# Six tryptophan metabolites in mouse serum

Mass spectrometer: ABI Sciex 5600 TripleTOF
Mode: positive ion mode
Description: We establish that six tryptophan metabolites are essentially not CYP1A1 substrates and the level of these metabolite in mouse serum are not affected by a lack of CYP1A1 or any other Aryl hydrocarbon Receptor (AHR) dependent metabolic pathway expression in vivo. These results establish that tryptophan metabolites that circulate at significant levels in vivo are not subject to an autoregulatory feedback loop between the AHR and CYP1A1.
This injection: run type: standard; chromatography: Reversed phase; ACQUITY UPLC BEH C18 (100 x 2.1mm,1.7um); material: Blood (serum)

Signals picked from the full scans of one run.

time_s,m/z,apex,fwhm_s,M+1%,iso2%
967,703.575,1.5e5,48,47,12
967,904.544,3.3e3,10,-,-
967,775.560,3.1e3,17,-,-
967,798.559,2.9e3,10,-,-
967,387.168,2.7e3,14,-,-
967,902.532,2.6e3,14,-,-
967,720.571,2.6e3,17,-,-
967,890.520,2.2e3,21,-,-
969,834.532,3.6e3,55,-,-
969,826.604,3.3e3,14,-,-
969,813.524,3.0e3,10,-,-
969,415.274,2.8e3,97,-,-
969,387.163,2.8e3,12,-,-
969,868.523,2.7e3,21,-,-
969,783.032,2.3e3,33,-,-
972,706.537,4.9e3,45,56,-
972,824.546,3.9e3,19,-,-
972,783.041,3.5e3,19,-,-
972,385.167,3.5e3,64,-,-
972,811.039,3.5e3,31,-,-
972,874.571,3.2e3,14,-,-
972,807.058,2.5e3,17,-,-
972,887.541,1.9e3,14,-,-
974,822.555,7.7e3,126,-,-
974,766.051,2.6e3,12,-,-
974,796.548,2.4e3,33,-,-
974,764.553,2.2e3,29,-,-
974,806.033,2.2e3,19,-,-
974,787.527,2.1e3,19,-,-
974,433.746,1.9e3,36,-,-
974,401.764,1.9e3,50,-,-
974,821.541,1.6e3,19,-,-
977,826.040,3.6e3,24,-,-
977,720.561,3.4e3,21,-,-
977,845.536,3.1e3,29,-,-
977,823.036,2.2e3,17,-,-
977,371.766,2.0e3,14,-,-
977,864.573,1.8e3,19,-,-
979,820.588,5.9e3,74,-,-
979,774.559,5.5e3,76,-,-
